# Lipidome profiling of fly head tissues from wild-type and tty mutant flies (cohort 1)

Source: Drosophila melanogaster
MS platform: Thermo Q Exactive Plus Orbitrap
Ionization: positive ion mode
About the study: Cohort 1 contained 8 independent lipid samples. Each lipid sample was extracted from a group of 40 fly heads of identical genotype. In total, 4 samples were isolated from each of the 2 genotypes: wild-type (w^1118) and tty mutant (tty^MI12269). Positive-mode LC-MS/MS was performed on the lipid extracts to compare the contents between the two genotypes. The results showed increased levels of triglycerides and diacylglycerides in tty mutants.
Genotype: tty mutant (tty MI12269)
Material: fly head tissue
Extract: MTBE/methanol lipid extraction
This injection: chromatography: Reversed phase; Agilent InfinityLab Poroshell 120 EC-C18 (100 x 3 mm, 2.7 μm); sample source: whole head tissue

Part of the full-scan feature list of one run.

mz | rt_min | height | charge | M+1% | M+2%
425.156 | 6.55 | 8.4e5 | - | - | -
376.259 | 6.61 | 3.2e6 | 1 | 24 | -
394.289 | 6.61 | 2.1e6 | 1 | 12 | 1
477.379 | 6.63 | 6.1e6 | 1 | 29 | 4
463.364 | 6.63 | 3.8e6 | 1 | 27 | 4
393.285 | 6.64 | 9.3e6 | - | - | -
387.180 | 6.65 | 1.4e7 | 1 | 26 | -
409.161 | 6.65 | 1.3e6 | 1 | 28 | -
404.206 | 6.66 | 1.3e7 | 1 | 24 | 3
432.237 | 6.66 | 3.2e6 | 1 | 27 | 4
488.300 | 6.66 | 8.3e5 | 1 | 31 | 5
474.285 | 6.67 | 2.0e6 | 1 | 31 | -
319.186 | 6.75 | 8.4e5 | - | - | -
458.181 | 7.42 | 3.5e6 | 1 | 26 | 4
387.193 | 7.74 | 5.7e6 | 1 | 22 | 2
617.179 | 7.83 | 2.0e6 | 1 | 18 | -
616.176 | 7.86 | 4.7e6 | - | - | -
316.321 | 7.95 | 1.7e6 | 1 | 20 | 2
313.321 | 8.00 | 1.9e6 | 1 | 22 | 2
430.888 | 8.09 | 2.7e6 | 1 | 10 | -
434.882 | 8.10 | 9.1e5 | - | - | -
428.891 | 8.12 | 1.4e6 | - | - | -
432.885 | 8.13 | 2.1e6 | - | - | -
343.154 | 8.18 | 4.9e6 | 1 | 22 | -
360.180 | 8.18 | 2.0e6 | 1 | 23 | 3
430.259 | 8.18 | 1.6e6 | 1 | 28 | 4
365.136 | 8.18 | 1.4e6 | - | - | -
332.331 | 8.18 | 9.7e5 | 1 | 27 | -
752.515 | 8.18 | 8.9e5 | 1 | 41 | 12
372.310 | 8.20 | 4.0e6 | 1 | 24 | -
520.267 | 8.23 | 1.1e6 | 1 | 27 | 5
708.489 | 8.27 | 1.1e6 | - | - | -
664.462 | 8.32 | 1.2e6 | 1 | 39 | 10
620.436 | 8.33 | 1.2e6 | 1 | 37 | -
422.326 | 8.36 | 1.1e6 | - | - | -
576.410 | 8.40 | 1.2e6 | - | - | -
308.279 | 8.40 | 1.1e6 | 1 | 17 | -
337.273 | 8.43 | 1.1e6 | 1 | 24 | -
398.326 | 8.44 | 6.6e6 | 1 | 25 | -
597.303 | 8.44 | 1.7e6 | - | - | -
399.250 | 8.47 | 4.5e6 | - | - | -
486.355 | 8.48 | 1.0e6 | - | - | -
579.292 | 8.48 | 1.0e6 | 1 | 32 | -
532.384 | 8.49 | 9.6e5 | 1 | 28 | 8
399.178 | 8.50 | 1.0e6 | 1 | 21 | 2
361.222 | 8.51 | 7.2e7 | 1 | 20 | 2
378.248 | 8.51 | 2.8e7 | 1 | 19 | 2
448.326 | 8.51 | 1.2e7 | 1 | 26 | 4
383.203 | 8.51 | 1.1e7 | 1 | 19 | 2
462.342 | 8.51 | 7.1e6 | 1 | 25 | 4
406.279 | 8.51 | 5.1e6 | 1 | 19 | -
743.418 | 8.51 | 2.9e6 | 1 | 39 | 11
434.311 | 8.51 | 1.7e6 | 1 | 24 | 4
500.371 | 8.51 | 1.2e6 | 1 | 30 | -
400.254 | 8.51 | 9.9e5 | - | - | -
522.282 | 8.54 | 2.5e6 | 1 | 28 | -
468.308 | 8.59 | 7.6e6 | 1 | 24 | -
426.261 | 8.68 | 8.0e6 | 1 | 21 | 3
518.324 | 8.72 | 2.3e6 | - | - | -
424.342 | 8.76 | 1.2e7 | 1 | 29 | 4
311.258 | 8.76 | 1.4e6 | 1 | 19 | -
476.277 | 8.84 | 8.1e6 | 1 | 25 | 4
494.324 | 8.85 | 4.2e7 | 1 | 27 | 4
516.306 | 8.85 | 3.9e6 | 1 | 26 | -
485.287 | 8.89 | 1.2e6 | - | - | -
452.277 | 8.94 | 5.4e7 | 1 | 24 | 4
903.546 | 8.94 | 1.5e6 | 1 | 45 | 15
599.319 | 8.94 | 1.1e6 | 1 | 31 | -
678.254 | 8.94 | 8.5e5 | - | - | -
474.259 | 8.95 | 3.4e6 | - | - | -
581.308 | 8.95 | 1.0e6 | 1 | 34 | -
403.232 | 8.99 | 5.6e6 | 1 | 23 | 3
524.298 | 8.99 | 2.3e6 | 1 | 28 | -
482.324 | 8.99 | 2.0e6 | 1 | 25 | 4
490.337 | 8.99 | 1.0e6 | 1 | 30 | -
400.342 | 9.00 | 1.7e7 | 1 | 26 | 3
440.277 | 9.11 | 2.3e6 | 1 | 22 | 3
520.340 | 9.13 | 4.1e7 | 1 | 29 | 5
304.248 | 9.13 | 2.7e6 | 1 | 17 | -
542.321 | 9.15 | 4.5e6 | 1 | 30 | 5
301.237 | 9.15 | 8.7e5 | 1 | 19 | -
426.357 | 9.23 | 2.2e7 | 1 | 28 | 4
508.340 | 9.23 | 1.7e6 | 1 | 29 | 5
955.578 | 9.24 | 3.6e6 | - | - | -
478.293 | 9.27 | 9.0e7 | 1 | 26 | 4
956.581 | 9.27 | 1.8e6 | 1 | 30 | -
501.278 | 9.28 | 1.3e6 | 1 | 15 | -
500.274 | 9.30 | 4.8e6 | - | - | -
466.293 | 9.36 | 2.2e6 | 1 | 27 | 3
496.339 | 9.45 | 4.0e7 | 1 | 27 | 4
336.326 | 9.46 | 1.9e6 | 1 | 23 | -
518.322 | 9.47 | 4.7e6 | 1 | 26 | -
454.293 | 9.54 | 9.0e7 | 1 | 24 | 4
476.275 | 9.54 | 4.2e6 | 1 | 25 | -
370.201 | 9.54 | 3.5e6 | 1 | 28 | 4
353.174 | 9.54 | 1.0e6 | - | - | -
907.578 | 9.55 | 4.1e6 | - | - | -
436.282 | 9.55 | 1.2e6 | 1 | 22 | 5
313.273 | 9.55 | 1.0e6 | 1 | 22 | -
908.581 | 9.57 | 2.0e6 | - | - | -
339.289 | 9.59 | 9.1e5 | - | - | -
551.381 | 9.62 | 8.8e5 | 1 | 28 | -
522.355 | 9.66 | 3.7e7 | 1 | 30 | 5
529.399 | 9.66 | 8.4e6 | 1 | 29 | 4
544.337 | 9.66 | 3.4e6 | 1 | 29 | 5
303.253 | 9.68 | 1.2e6 | 1 | 20 | -
464.292 | 9.68 | 8.5e5 | 1 | 31 | -
510.355 | 9.71 | 1.9e6 | 1 | 29 | 5
933.594 | 9.74 | 2.4e6 | 1 | 45 | 17
352.321 | 9.75 | 2.2e6 | - | - | -
487.352 | 9.75 | 8.8e5 | 1 | 21 | -
480.308 | 9.76 | 9.4e7 | 1 | 26 | 4
960.613 | 9.76 | 2.1e6 | 1 | 32 | 8
316.177 | 9.77 | 4.2e6 | 1 | 12 | -
959.609 | 9.80 | 4.0e6 | - | - | -
337.156 | 9.80 | 9.9e5 | 1 | 24 | -
315.174 | 9.80 | 1.6e7 | - | - | -
360.232 | 9.81 | 9.9e5 | 1 | 28 | 6
503.293 | 9.85 | 1.4e6 | 1 | 18 | -
502.290 | 9.87 | 5.2e6 | - | - | -
428.373 | 9.87 | 4.6e6 | 1 | 28 | -
329.268 | 9.92 | 1.5e6 | 1 | 23 | 3
468.309 | 9.96 | 2.1e6 | 1 | 25 | -
353.341 | 9.96 | 1.5e6 | 1 | 24 | -
348.232 | 10.18 | 1.4e6 | 1 | 27 | 3
654.332 | 10.20 | 3.9e7 | 1 | 37 | 8
637.305 | 10.20 | 2.0e7 | 1 | 35 | 8
738.425 | 10.20 | 6.9e6 | 1 | 45 | 11
724.410 | 10.20 | 6.5e6 | 1 | 42 | 10
682.363 | 10.20 | 3.5e6 | 1 | 41 | 9
659.287 | 10.20 | 3.5e6 | 1 | 35 | 8
654.833 | 10.20 | 9.4e5 | 1 | 12 | -
852.354 | 10.20 | 8.3e5 | 1 | 62 | 18
372.311 | 10.25 | 1.2e6 | 1 | 23 | 3
355.284 | 10.25 | 9.8e5 | - | - | -
524.371 | 10.32 | 5.1e6 | 1 | 30 | 4
482.324 | 10.43 | 2.5e7 | 1 | 26 | 4
440.410 | 10.43 | 1.6e6 | 1 | 29 | 5
504.306 | 10.45 | 3.6e6 | 1 | 26 | 4
503.457 | 10.45 | 1.7e6 | - | - | -
541.367 | 10.54 | 1.2e6 | 1 | 32 | 6
301.214 | 10.55 | 3.8e6 | 1 | 21 | -
313.274 | 10.57 | 9.2e5 | 1 | 21 | -
331.284 | 10.57 | 1.7e6 | 1 | 19 | -
327.174 | 10.62 | 1.0e6 | 1 | 25 | -
353.266 | 10.62 | 8.7e5 | 1 | 22 | -
456.405 | 10.73 | 2.4e6 | 1 | 29 | 4
357.300 | 10.79 | 1.3e6 | 1 | 24 | 3
374.326 | 10.79 | 8.9e5 | - | - | -
468.345 | 10.85 | 1.4e7 | 1 | 25 | 4
490.327 | 10.85 | 2.4e6 | - | - | -
517.367 | 10.90 | 1.4e6 | 1 | 30 | 6
303.229 | 11.05 | 4.7e6 | 1 | 20 | 2
543.383 | 11.06 | 1.7e6 | 1 | 32 | 5
637.305 | 11.06 | 8.6e5 | - | - | -
531.489 | 11.09 | 1.3e6 | 1 | 38 | -
419.237 | 11.14 | 2.1e6 | 1 | 34 | -
519.488 | 11.17 | 1.1e6 | 1 | 37 | -
411.326 | 11.17 | 8.3e5 | 1 | 30 | -
972.473 | 11.33 | 1.3e6 | 1 | 64 | 21
930.425 | 11.34 | 1.2e6 | 1 | 58 | 17
986.488 | 11.35 | 9.7e5 | - | - | -
885.368 | 11.37 | 6.4e6 | 1 | 57 | 17
907.349 | 11.37 | 2.2e6 | 1 | 57 | 17
902.394 | 11.38 | 8.3e6 | 1 | 58 | 17
389.318 | 11.38 | 3.5e6 | 1 | 26 | 35
406.344 | 11.38 | 2.8e6 | 1 | 26 | 33
411.300 | 11.38 | 1.5e6 | 1 | 24 | 32
335.331 | 11.38 | 1.5e6 | 1 | 23 | 3
310.310 | 11.45 | 1.9e6 | - | - | -
376.342 | 11.45 | 1.1e6 | 1 | 22 | -
446.363 | 11.46 | 8.5e5 | - | - | -
359.315 | 11.46 | 1.9e6 | - | - | -
381.297 | 11.46 | 9.6e5 | 1 | 23 | -
432.332 | 11.50 | 1.6e6 | 1 | 26 | 3
484.436 | 11.56 | 4.9e6 | 1 | 33 | 6
395.331 | 11.56 | 2.0e6 | 1 | 31 | 5
377.320 | 11.56 | 1.3e6 | 1 | 30 | -
872.528 | 11.61 | 1.9e6 | 1 | 49 | -
311.294 | 11.61 | 1.6e6 | 1 | 22 | 3
315.229 | 11.66 | 2.2e6 | 1 | 24 | 2
310.274 | 11.67 | 1.4e7 | 1 | 21 | 2
353.341 | 11.67 | 1.9e6 | 1 | 26 | 3
336.326 | 11.68 | 3.4e6 | 1 | 24 | 3
496.376 | 11.68 | 1.7e6 | 1 | 30 | -
802.462 | 11.69 | 2.7e6 | - | - | -
780.481 | 11.72 | 2.0e7 | 1 | 49 | -
848.528 | 11.72 | 2.0e6 | 1 | 49 | 13
803.466 | 11.72 | 1.5e6 | - | - | -
468.441 | 11.72 | 1.2e6 | - | - | -
413.266 | 11.72 | 1.2e6 | 1 | 28 | 5
571.472 | 11.72 | 9.5e5 | 1 | 40 | 8
798.512 | 11.72 | 9.2e5 | 1 | 44 | 12
545.398 | 11.72 | 8.6e5 | - | - | -
392.287 | 11.76 | 4.0e6 | - | - | -
436.342 | 11.78 | 1.4e6 | 1 | 30 | -
391.284 | 11.79 | 1.5e7 | - | - | -
478.389 | 11.79 | 3.2e6 | 1 | 33 | 5
756.481 | 11.79 | 2.6e6 | 1 | 46 | 11
492.404 | 11.79 | 2.0e6 | 1 | 31 | 6
829.483 | 11.79 | 1.4e6 | 1 | 52 | -
393.297 | 11.79 | 1.2e6 | 1 | 25 | 3
521.456 | 11.79 | 1.2e6 | 1 | 34 | 6
807.501 | 11.85 | 3.2e6 | 1 | 48 | 13
388.342 | 11.85 | 2.8e6 | - | - | -
416.373 | 11.85 | 1.4e6 | 1 | 28 | 6
824.528 | 11.85 | 6.3e6 | 1 | 46 | 14
325.310 | 11.85 | 4.0e6 | 1 | 23 | -
371.315 | 11.86 | 1.6e7 | 1 | 24 | -
547.472 | 11.86 | 4.8e6 | 1 | 43 | 8
458.420 | 11.86 | 2.1e6 | 1 | 30 | -
874.543 | 11.87 | 1.6e7 | 1 | 51 | -
597.487 | 11.87 | 5.4e6 | 1 | 43 | 9
857.517 | 11.87 | 4.7e6 | 1 | 52 | 15
879.499 | 11.87 | 2.3e6 | 1 | 45 | 14
674.475 | 11.87 | 1.5e6 | 1 | 39 | -
472.436 | 11.87 | 1.3e6 | 1 | 29 | -
445.331 | 11.94 | 1.5e6 | 1 | 28 | -
732.481 | 11.94 | 1.2e6 | 1 | 43 | -
651.479 | 11.98 | 2.1e6 | 1 | 20 | 4
736.512 | 11.99 | 1.8e6 | - | - | -
782.496 | 12.00 | 6.0e7 | 1 | 46 | 13
650.475 | 12.00 | 5.4e6 | - | - | -
605.465 | 12.00 | 1.3e6 | 1 | 36 | 7
804.478 | 12.01 | 2.4e6 | 1 | 50 | 9
346.339 | 12.01 | 1.8e6 | - | - | -
786.527 | 12.01 | 1.1e6 | 1 | 48 | 11
345.336 | 12.04 | 7.9e6 | - | - | -
362.363 | 12.04 | 4.4e6 | 1 | 23 | -
855.499 | 12.05 | 1.3e6 | 1 | 44 | -
700.491 | 12.05 | 1.2e6 | 1 | 38 | 6
330.221 | 12.06 | 2.4e6 | - | - | -
833.517 | 12.07 | 5.0e6 | 1 | 51 | 14
850.544 | 12.08 | 1.3e7 | 1 | 50 | 13
573.487 | 12.08 | 7.5e6 | 1 | 41 | 9
540.426 | 12.09 | 7.7e6 | 1 | 33 | 6
838.543 | 12.10 | 9.5e5 | 1 | 47 | -
608.428 | 12.12 | 1.4e6 | 1 | 34 | -
763.531 | 12.12 | 1.3e6 | - | - | -
317.245 | 12.15 | 2.0e6 | - | - | -
312.289 | 12.16 | 2.5e7 | 1 | 20 | -
758.496 | 12.16 | 8.7e6 | - | - | -
762.528 | 12.16 | 2.9e6 | - | - | -
321.315 | 12.16 | 1.7e6 | - | - | -
760.503 | 12.16 | 1.1e6 | - | - | -
388.378 | 12.16 | 1.1e6 | - | - | -
371.352 | 12.16 | 9.4e5 | 1 | 29 | -
676.679 | 12.17 | 1.1e7 | - | - | -
861.539 | 12.17 | 1.9e6 | - | - | -
697.658 | 12.17 | 8.7e5 | 1 | 47 | -
338.342 | 12.19 | 1.6e8 | 1 | 24 | 3
876.559 | 12.19 | 3.9e7 | 1 | 51 | 15
675.676 | 12.19 | 2.3e7 | - | - | -
859.533 | 12.19 | 1.4e7 | - | - | -
826.544 | 12.19 | 5.2e6 | - | - | -
383.399 | 12.19 | 4.4e6 | 1 | 24 | -
759.500 | 12.19 | 3.9e6 | - | - | -
677.682 | 12.19 | 2.9e6 | - | - | -
881.514 | 12.19 | 2.1e6 | 1 | 49 | 14
361.327 | 12.19 | 1.4e6 | - | - | -
746.533 | 12.19 | 1.4e6 | 1 | 42 | -
599.503 | 12.22 | 1.7e7 | 1 | 43 | 10
676.491 | 12.22 | 1.0e7 | 1 | 39 | 8
860.536 | 12.22 | 7.2e6 | - | - | -
360.323 | 12.22 | 6.1e6 | - | - | -
809.517 | 12.22 | 3.8e6 | 1 | 48 | 13
827.547 | 12.22 | 2.5e6 | - | - | -
523.299 | 12.22 | 2.5e6 | 1 | 38 | 10
550.491 | 12.22 | 2.4e6 | - | - | -
879.568 | 12.22 | 1.3e6 | 1 | 19 | -
784.512 | 12.29 | 6.0e7 | 1 | 47 | 13
460.363 | 12.29 | 3.2e6 | 1 | 30 | 5
634.444 | 12.29 | 1.6e6 | 1 | 32 | 9
726.507 | 12.29 | 1.0e6 | 1 | 45 | -
864.559 | 12.29 | 1.0e6 | - | - | -
549.488 | 12.30 | 6.1e6 | - | - | -
788.543 | 12.30 | 5.2e6 | 1 | 50 | 12
512.467 | 12.30 | 4.2e6 | 1 | 34 | 5
734.496 | 12.30 | 2.5e6 | 1 | 43 | 9
664.491 | 12.30 | 1.6e6 | 1 | 41 | -
771.517 | 12.30 | 9.9e5 | - | - | -
804.538 | 12.30 | 9.2e5 | - | - | -
806.494 | 12.30 | 1.4e6 | - | - | -
411.325 | 12.30 | 1.3e6 | 1 | 31 | -
443.352 | 12.30 | 1.1e6 | 1 | 43 | -
738.528 | 12.34 | 3.2e6 | 1 | 42 | -
857.515 | 12.35 | 1.6e6 | 1 | 44 | -
702.506 | 12.36 | 1.7e7 | - | - | -
704.513 | 12.36 | 1.8e6 | - | - | -
816.538 | 12.36 | 1.0e6 | 1 | 54 | -
721.501 | 12.36 | 8.5e5 | 1 | 49 | 12
853.563 | 12.36 | 1.4e7 | 1 | 30 | -
835.533 | 12.36 | 1.3e7 | 1 | 48 | -
772.548 | 12.37 | 1.3e6 | - | - | -
852.559 | 12.39 | 2.8e7 | - | - | -
703.510 | 12.39 | 7.2e6 | - | - | -
837.539 | 12.39 | 1.8e6 | - | - | -
575.503 | 12.40 | 1.9e7 | 1 | 40 | 9
339.326 | 12.40 | 9.3e5 | 1 | 24 | -
631.481 | 12.42 | 4.4e6 | 1 | 39 | -
691.510 | 12.42 | 1.7e6 | - | - | -
690.506 | 12.45 | 4.1e6 | - | - | -
506.420 | 12.45 | 1.1e6 | - | - | -
760.512 | 12.46 | 1.7e7 | 1 | 44 | 11
419.315 | 12.46 | 9.5e6 | 1 | 29 | 4
863.555 | 12.46 | 2.3e6 | - | - | -
642.893 | 12.46 | 1.4e6 | - | - | -
881.583 | 12.46 | 1.4e6 | 1 | 19 | -
748.521 | 12.46 | 1.1e6 | 1 | 25 | -
878.575 | 12.49 | 4.1e7 | 1 | 51 | 15
601.519 | 12.49 | 2.1e7 | 1 | 43 | 9
861.548 | 12.49 | 1.6e7 | 1 | 49 | -
764.543 | 12.49 | 1.0e7 | 1 | 45 | 11
747.517 | 12.49 | 2.6e6 | - | - | -
830.554 | 12.49 | 1.1e6 | - | - | -
883.530 | 12.50 | 1.6e6 | 1 | 56 | 16
660.460 | 12.50 | 1.2e6 | 1 | 46 | 12
643.394 | 12.50 | 9.3e5 | 2 | 45 | -
758.533 | 12.51 | 8.8e5 | - | - | -
689.539 | 12.54 | 9.8e5 | - | - | -
688.535 | 12.56 | 2.3e6 | - | - | -
678.506 | 12.57 | 2.5e7 | 1 | 40 | -
728.522 | 12.57 | 2.2e7 | 1 | 44 | 11
790.558 | 12.59 | 5.5e6 | 1 | 50 | -
786.527 | 12.60 | 4.8e7 | 1 | 48 | 13
778.538 | 12.60 | 7.2e6 | 1 | 50 | 17
680.513 | 12.60 | 2.4e6 | 1 | 18 | -
522.597 | 12.60 | 2.2e6 | - | - | -
353.341 | 12.60 | 2.0e6 | 1 | 26 | -
828.559 | 12.60 | 1.1e6 | - | - | -
589.519 | 12.60 | 1.0e6 | 1 | 43 | 12
716.522 | 12.61 | 7.4e6 | 1 | 44 | 10
773.533 | 12.61 | 1.3e6 | - | - | -
633.496 | 12.61 | 1.8e7 | - | - | -
866.575 | 12.61 | 1.5e6 | 1 | 59 | 16
551.503 | 12.64 | 1.3e6 | - | - | -
523.600 | 12.64 | 8.6e5 | 1 | 23 | -
474.415 | 12.65 | 9.8e6 | 1 | 30 | 4
634.500 | 12.65 | 6.9e6 | 1 | 20 | 3
808.509 | 12.65 | 1.3e6 | - | - | -
439.378 | 12.67 | 2.9e6 | 1 | 34 | 5
806.554 | 12.68 | 1.2e6 | - | - | -
789.536 | 12.68 | 1.2e6 | - | - | -
457.389 | 12.68 | 1.0e6 | 1 | 31 | 8
672.541 | 12.68 | 8.9e5 | - | - | -
854.575 | 12.68 | 6.6e6 | 1 | 51 | 12
837.549 | 12.68 | 3.8e6 | 1 | 49 | -
398.342 | 12.69 | 8.6e5 | - | - | -
636.460 | 12.70 | 3.8e6 | 1 | 40 | 8
705.525 | 12.71 | 4.8e7 | 1 | 25 | -
736.491 | 12.71 | 2.6e7 | - | - | -
686.475 | 12.71 | 5.5e6 | 1 | 40 | 10
756.544 | 12.71 | 4.2e6 | - | - | -
726.504 | 12.71 | 1.5e6 | 1 | 43 | -
774.527 | 12.71 | 1.5e6 | - | - | -
704.522 | 12.74 | 1.1e8 | - | - | -
754.538 | 12.74 | 3.5e7 | 1 | 46 | -
737.494 | 12.74 | 1.2e7 | 1 | 24 | 5
373.367 | 12.74 | 5.0e6 | 1 | 23 | -
390.394 | 12.74 | 3.8e6 | - | - | -
707.531 | 12.74 | 2.0e6 | 1 | 14 | -
340.357 | 12.74 | 2.4e6 | 1 | 23 | -
674.475 | 12.75 | 1.2e6 | 1 | 45 | 8
391.397 | 12.76 | 9.8e5 | - | - | -
577.519 | 12.77 | 6.1e6 | 1 | 40 | 10
762.527 | 12.78 | 1.3e7 | 1 | 44 | 10
766.559 | 12.78 | 1.4e6 | 1 | 49 | -
675.507 | 12.78 | 8.4e5 | - | - | -
692.522 | 12.79 | 3.7e6 | - | - | -
702.552 | 12.81 | 1.3e6 | - | - | -
635.512 | 12.82 | 2.9e6 | 1 | 39 | 11
693.526 | 12.82 | 1.5e6 | - | - | -
742.537 | 12.83 | 3.3e6 | 1 | 45 | -
554.441 | 12.83 | 1.1e6 | 1 | 34 | -
863.564 | 12.84 | 4.9e6 | 1 | 57 | -
366.373 | 12.84 | 1.4e6 | 1 | 33 | -
662.475 | 12.85 | 3.4e7 | 1 | 40 | 8
732.544 | 12.85 | 3.2e7 | - | - | -
712.491 | 12.85 | 1.7e7 | 1 | 42 | 11
880.591 | 12.85 | 1.1e7 | 1 | 48 | 15
603.535 | 12.85 | 7.7e6 | 1 | 44 | 10
730.538 | 12.87 | 2.8e8 | 1 | 45 | -
733.546 | 12.87 | 5.5e6 | 1 | 15 | -
752.520 | 12.87 | 2.7e6 | 1 | 44 | -
783.563 | 12.88 | 1.7e6 | 1 | 16 | -
780.553 | 12.89 | 5.9e7 | 1 | 48 | -
500.431 | 12.90 | 6.0e6 | 1 | 33 | 6
568.457 | 12.90 | 1.5e6 | 1 | 35 | -
696.541 | 12.90 | 1.3e6 | 1 | 44 | -
465.394 | 12.90 | 8.3e5 | - | - | -
788.543 | 12.93 | 4.6e7 | 1 | 48 | 12
782.560 | 12.93 | 8.4e6 | - | - | -
647.512 | 12.93 | 2.3e6 | 1 | 38 | 11
710.473 | 12.93 | 1.1e6 | - | - | -
810.525 | 12.93 | 1.0e6 | - | - | -
488.431 | 12.93 | 1.1e6 | 1 | 32 | 10
718.538 | 12.95 | 1.6e7 | 1 | 44 | 12
677.523 | 12.95 | 7.6e6 | 1 | 35 | -
650.475 | 12.95 | 1.1e6 | 1 | 39 | -
700.491 | 12.96 | 1.5e6 | 1 | 43 | -
